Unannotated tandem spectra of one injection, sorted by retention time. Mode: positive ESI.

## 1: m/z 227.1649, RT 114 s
strong (>30%): 149.061
medium (5-30%): 150.063 135.083 209.120 209.081 209.154 211.096 105.034 167.142 166.131 211.140 110.092 99.081 133.099 97.069 123.084 119.090 163.936 168.109 191.141 210.060 99.043 175.117 183.025 165.090 173.134 186.951 191.064

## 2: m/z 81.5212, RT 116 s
strong (>30%): 79.524 79.022

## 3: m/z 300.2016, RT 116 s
strong (>30%): 283.177 268.071 163.080 137.059
medium (5-30%): 139.112 85.032 133.088 105.035 257.253 281.141 254.102 114.095 167.067 185.089 152.045 89.058 115.038 228.153 257.992 278.020 149.063 151.078 86.104 235.051 181.082 183.103 244.072 123.051

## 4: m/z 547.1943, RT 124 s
strong (>30%): 337.106
medium (5-30%): 338.109 233.081 339.107 337.164
weak (<5%): 150.061 373.097 185.085 226.104 544.204 217.038

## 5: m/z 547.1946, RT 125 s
strong (>30%): 337.106
medium (5-30%): 338.108 233.081 163.079 310.174 545.162
weak (<5%): 365.144 301.231 289.097 447.130 489.129 137.063 482.058 339.111 175.043 300.052 135.088 331.106 337.176 277.182 336.915 149.061 261.051 326.171 347.028 366.138 221.119 227.093

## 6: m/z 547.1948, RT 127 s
strong (>30%): 337.104
medium (5-30%): 338.109 233.079 163.076 187.095 337.159
weak (<5%): 383.105 377.086 218.076 235.066 372.675 301.086 323.106 229.073 234.086 263.103 348.114 373.141 164.077 430.135

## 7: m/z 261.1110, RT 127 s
strong (>30%): 261.111 120.082
medium (5-30%): 234.028 101.060 123.078 237.122 209.153 209.027 99.085 146.049 227.126 207.137 86.060 197.135 214.171 227.167 115.074 143.098 184.134 196.140 242.172 259.118 235.075 165.130 245.100 245.138 185.113 237.070

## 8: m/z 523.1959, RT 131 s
strong (>30%): 337.106
medium (5-30%): 338.108 209.081 408.087 128.052 195.105 520.126 347.152 337.162 97.098 127.035 205.170 123.071 275.058 379.135 207.100 272.095 346.103 197.046 267.202 85.026 352.101 365.129 150.068 185.081 309.124 331.685 350.116

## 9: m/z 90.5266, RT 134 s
strong (>30%): 79.019
weak (<5%): 83.504

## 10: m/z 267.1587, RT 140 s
strong (>30%): 267.159 101.054 112.089 185.118 175.118 244.087 231.149 154.116 251.315 135.118 83.089 85.103 78.947 239.036 157.102 234.139 263.781 113.063 121.101 249.093 159.081 216.075 120.081 155.105 172.841 174.064 265.146 129.070

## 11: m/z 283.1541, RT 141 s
strong (>30%): 283.153 249.151
medium (5-30%): 112.089 261.060 265.149 88.970 123.084 171.103 260.043 150.083 95.051 171.133 259.076 121.103 232.983 177.098 199.004 85.067 98.976 163.075 97.067 135.086 209.113 95.095 217.788 99.042 266.149 267.082

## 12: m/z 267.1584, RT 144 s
strong (>30%): 267.156 112.090 249.110 249.150 129.059
medium (5-30%): 165.066 173.095 248.129 122.917 187.049 208.145 123.078 163.110 261.108 205.118 133.087 123.042 145.089 195.067 230.097 107.086 187.068 265.019 211.099 221.080 181.091 187.107 154.094

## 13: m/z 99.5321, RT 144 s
strong (>30%): 99.816

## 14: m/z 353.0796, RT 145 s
strong (>30%): 351.171 353.079 109.068 220.109 181.049 95.052 183.103 207.117 137.024 334.300 85.028 112.089 265.046 121.068 203.106 214.104 351.102 174.137 247.128 332.112 235.081 251.053 132.895 301.151 181.083 264.137 298.089 109.106

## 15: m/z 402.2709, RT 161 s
strong (>30%): 385.245 402.269 103.076
medium (5-30%): 386.252 133.087 147.103 177.112 89.058 221.139 132.102 228.138 283.148 384.246 211.104 373.151 213.166 369.175 383.124 369.202 370.138 258.088 123.047 222.146 239.103 369.087 99.043 141.103 143.084

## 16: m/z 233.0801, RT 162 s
strong (>30%): 233.079
medium (5-30%): 217.152 122.074 111.076 209.064 134.069 193.084 143.108 215.068 214.136 173.068 122.089 177.090 214.174 139.075 107.086 160.985 213.116 102.136 182.128 217.095 107.049 109.070 117.092 173.113 197.010 194.118
weak (<5%): 105.031

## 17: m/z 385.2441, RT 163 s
strong (>30%): 385.240 133.087 103.076 147.105 89.059 383.203
medium (5-30%): 177.113 104.080 221.136 365.191 179.119 210.115 140.092 305.103 223.041 364.090 134.101 159.001 178.119 331.136 367.219 383.257 191.073 129.828 101.063 199.105 87.043 118.090

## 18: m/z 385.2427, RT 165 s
strong (>30%): 383.204 147.103 103.077 385.247 133.089 351.118 87.044 185.083 153.096 177.117 89.060 272.148 349.170 127.080 137.844 148.100 364.100 282.089 254.151 277.056 139.109 189.113 217.117 353.195 108.084 248.113
medium (5-30%): 369.191 101.971

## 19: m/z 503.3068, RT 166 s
strong (>30%): 503.303 133.087 177.113
medium (5-30%): 261.111 89.061 175.096 219.121 309.195 459.272 265.166 267.158 337.100 327.203 401.141 188.078 267.120 333.142 371.245 384.078 295.206 418.217 109.031 165.084 181.091 266.082 307.158 334.176 173.074

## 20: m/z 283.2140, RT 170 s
strong (>30%): 283.214 112.088
medium (5-30%): 181.051 265.141 231.105 229.126 247.130 265.178 266.095 266.192 179.072 99.045 181.094 273.090 125.099 111.085 247.259 248.138
weak (<5%): 165.091 191.917 217.096 225.154 264.146 267.128 280.019 208.814 261.083 275.120

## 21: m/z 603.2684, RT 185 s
strong (>30%): 415.165 245.071
medium (5-30%): 181.051 265.108 416.171 263.081 600.304 205.087 227.062 401.161 209.122 263.123 167.071 173.068 343.099 217.089 209.086 433.173 417.176 205.045 289.149 235.102 235.182 291.116 511.202 191.034 199.059 257.153

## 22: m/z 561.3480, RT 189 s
strong (>30%): 103.075 133.087 561.347 147.101 235.157 307.166 265.170 181.050 177.114 365.144 221.163
medium (5-30%): 469.725 401.153 337.106 167.072 89.062 131.070 167.044 415.177 295.093 317.077 246.204 338.160 518.167 285.108 242.113 471.316 209.124

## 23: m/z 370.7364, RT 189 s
strong (>30%): 89.061 133.087 362.221 209.155 89.081 177.117 134.089
medium (5-30%): 115.075 178.118 288.174 211.171 340.203 251.182 144.080 320.186 168.109 307.149 102.068 151.044 119.996 97.063 188.111 277.104 265.155 155.098 366.354 357.099 132.108

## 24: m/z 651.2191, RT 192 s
strong (>30%): 337.107
medium (5-30%): 338.107 335.185
weak (<5%): 307.152 208.142 309.169 336.183 99.047

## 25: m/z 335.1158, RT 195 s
strong (>30%): 230.071
medium (5-30%): 105.036 150.066 149.061 133.087 231.075 103.077 177.114 147.101 249.044 267.053
weak (<5%): 145.019 285.064 199.123 268.057 89.061 179.004 221.138 164.106 250.044

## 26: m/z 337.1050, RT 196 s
strong (>30%): 337.105
medium (5-30%): 166.093 230.073 177.119 267.056
weak (<5%): 195.105 117.096 128.081 117.057 147.076 237.109 318.204 133.088 182.072 203.139 211.150 250.188 262.144 248.110 223.130 175.101 189.061 257.159 285.065 125.099 151.095 179.000 196.123

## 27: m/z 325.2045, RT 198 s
strong (>30%): 309.203 221.097 230.068 291.194 114.092 307.180 89.059 177.111 103.075 133.086 102.065 323.150 198.035 288.131 271.063 227.160 117.094 239.106 122.098 305.232 111.075 182.088 243.175 143.111 174.129 183.100 239.146 123.078

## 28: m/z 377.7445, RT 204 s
strong (>30%): 133.087 103.076 89.061 177.114 221.138 102.068 147.104
medium (5-30%): 155.100 188.103 243.152 359.174 210.122 377.749 103.095 221.178 149.059 107.049 228.144 279.171 175.095 173.098 168.117 199.132 230.151 166.099 134.091 118.083 190.114

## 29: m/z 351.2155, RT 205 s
strong (>30%): 351.215
medium (5-30%): 349.197 332.218 333.207 151.095 333.178 99.047 293.142 190.087 257.150 244.125 219.137 282.102 317.177 299.161 349.124 314.214 320.136 255.098 304.098 305.226 123.120 335.301 181.014 318.172 157.092 278.189 286.221

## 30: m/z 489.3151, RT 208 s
strong (>30%): 480.799 177.115 233.080 483.280 481.303 117.095 481.804 472.288 188.106 133.087 221.141 90.069 183.106
medium (5-30%): 274.174 296.191 425.144 124.083 113.059 144.080 252.119 353.209 166.090 487.246 143.103 145.105 309.156 200.119 227.973

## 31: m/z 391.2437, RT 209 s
strong (>30%): 103.079 155.102 221.141 177.113 133.089 177.055 89.061 167.068 175.072 389.241 277.070 222.146 190.121 168.107 181.148 389.197 327.189 112.089 267.121 375.324 128.081 223.077 357.221 111.078 165.110 344.666 123.120 113.896

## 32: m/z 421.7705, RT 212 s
strong (>30%): 103.076 177.113 133.087 147.104 233.078 89.061 191.128 221.141 134.096 265.099 206.131
medium (5-30%): 211.098 180.995 217.128 249.147 259.165 237.059 153.056 344.706 166.036 184.116 220.103 199.139 243.141 265.164 343.172 269.188 80.057

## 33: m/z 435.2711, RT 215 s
strong (>30%): 133.085 177.114 103.076 435.271 89.060 199.129 221.140 245.139 181.053 87.044 147.104 167.072 233.080 285.693 164.105 124.085 419.262 229.144 403.231 109.066 210.109 231.066 231.184 347.158 183.138 433.243 351.162
medium (5-30%): 168.102

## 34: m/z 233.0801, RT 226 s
strong (>30%): 233.080
medium (5-30%): 151.112 157.089 109.066 198.122 215.125 141.025 225.098 202.152 152.109 222.137 133.106 197.118 169.121 216.207 217.917 190.164 199.119 187.969 226.023 170.172 216.131 156.967 95.085
weak (<5%): 130.032 179.072 140.968 198.878

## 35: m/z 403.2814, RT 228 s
strong (>30%): 202.146
medium (5-30%): 76.040 203.148 127.113
weak (<5%): 128.115

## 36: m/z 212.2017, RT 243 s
strong (>30%): 149.061 212.202 105.034
medium (5-30%): 171.102 150.065 149.091 153.093 179.005 189.110 194.123 135.120 177.095 106.040 81.072 165.000
weak (<5%): 203.187 149.086 107.043 85.101 119.090 95.052 165.092 179.112 135.078 150.090 159.121 195.142 120.092

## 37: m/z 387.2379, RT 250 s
strong (>30%): 387.235
medium (5-30%): 125.101 165.099 123.088 170.987 298.192 163.120 217.107 80.979 333.248 369.219 161.063 119.092 134.101 191.070 385.302 210.123 111.081 189.113 201.111 369.268 109.101 133.106 277.226 107.084 149.061 95.922 113.105

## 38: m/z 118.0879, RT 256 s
strong (>30%): 118.087
medium (5-30%): 101.057 97.932

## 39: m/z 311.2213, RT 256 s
strong (>30%): 275.198 295.230 155.109 171.105 293.218 311.218 149.061 173.119 294.216 154.121 157.094 277.258 133.101 291.192 107.052 125.061 249.182 179.110 303.141 291.141 207.065 134.109 178.131 224.224 275.155 167.075 292.209 109.105

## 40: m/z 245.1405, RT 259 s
strong (>30%): 245.137 189.118 125.099 214.095 225.082 124.087 227.128 91.054 229.144 180.108 211.138 209.113
medium (5-30%): 153.118 145.088 131.050 123.122 147.114 171.102 163.037 174.132 93.072 119.088 205.082 228.129 167.113 153.088 233.119 121.105

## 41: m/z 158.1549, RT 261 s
strong (>30%): 158.156
medium (5-30%): 141.090 147.821 97.065 112.116 84.085 141.964 116.973 139.075 97.974

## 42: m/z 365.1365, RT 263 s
strong (>30%): 365.137
medium (5-30%): 135.081 347.224 363.212 337.072 223.154 195.116 105.039 179.067 183.111 221.133 248.160 345.725 127.112 149.064 136.996 153.091 263.133 285.199 194.132 216.063 298.260 125.055 151.146 266.157 315.204 177.098 237.018

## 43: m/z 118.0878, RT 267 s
strong (>30%): 118.087
medium (5-30%): 99.047

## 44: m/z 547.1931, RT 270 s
strong (>30%): 337.106
medium (5-30%): 338.108 233.079 530.318 305.093 545.260 340.107 545.361 107.086 183.096 375.185 152.815 132.098 290.219 258.145 227.126 241.142 545.312 136.956 175.072 238.977 335.182 144.070 165.085 319.226
weak (<5%): 237.006 494.306 177.061

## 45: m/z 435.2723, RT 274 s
strong (>30%): 435.272 433.252 245.142
medium (5-30%): 233.080 227.130 415.239 125.098 240.234 397.310 229.145 228.135 245.182 397.224 136.123 107.089 121.063 155.122 210.152 387.361 136.088 253.155 167.000 83.069 141.092 170.123 367.188 119.083 208.033

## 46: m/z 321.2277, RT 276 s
strong (>30%): 145.052 155.107 127.040 85.029 305.175 97.029 319.253 163.059
medium (5-30%): 302.118 241.041 137.097 232.061 140.052 159.980 303.179 99.079 195.025 220.064 101.060 199.170 91.056 263.146 109.027 151.078 111.119 141.091 241.075 298.006

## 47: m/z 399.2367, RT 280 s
strong (>30%): 399.236 209.118 99.049 125.097
medium (5-30%): 363.212 229.146 381.232 219.098 171.109 397.708 212.135 109.066 138.050 227.129 382.161 211.134 151.115 372.736 163.080 189.114 235.154 314.124 254.152 263.165 231.177 237.157 130.159 153.128

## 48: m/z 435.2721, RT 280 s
strong (>30%): 435.270 245.141 227.132 399.237
medium (5-30%): 433.257 125.097 229.144 209.117 432.277 233.078 171.103 416.251 415.240 401.268 406.137 231.177 433.312 123.049 220.123 159.066 113.070 138.124 400.240 129.073 150.061 155.105 282.108 377.240

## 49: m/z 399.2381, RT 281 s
strong (>30%): 211.136 209.116 165.128 399.239 243.119 122.080 195.128 219.101 199.136 195.100 249.050 109.070 139.110 251.194 375.246 149.059 226.112 289.089 397.201 356.163 165.033 329.198 105.033 107.086 123.113 193.128 229.127 232.085

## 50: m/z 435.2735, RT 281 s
strong (>30%): 435.268 433.256
medium (5-30%): 399.240 227.131 416.315 202.081 233.078 131.063 174.964 327.246 400.247 417.219 147.078 170.030 249.107 171.104 192.245 207.139 267.162 395.123 428.190 242.184 252.125 379.320 249.141 349.119 425.229 75.043

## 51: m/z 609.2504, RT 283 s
strong (>30%): 609.254 365.280 133.095 607.411
medium (5-30%): 117.092 607.354 168.108 133.089 142.122 199.124 203.119 549.219 261.163 221.140 607.347 89.061 343.312 155.067 165.130 195.113 121.111 205.156 219.130 294.222 127.077 369.171 177.108 102.069

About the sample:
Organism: Homo sapiens
MS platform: maXis
Preparation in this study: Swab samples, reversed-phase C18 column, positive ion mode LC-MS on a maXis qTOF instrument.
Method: C18 column, positive mode, maXis
Material: skin swab, hand
Study: Surferbiome Morocco
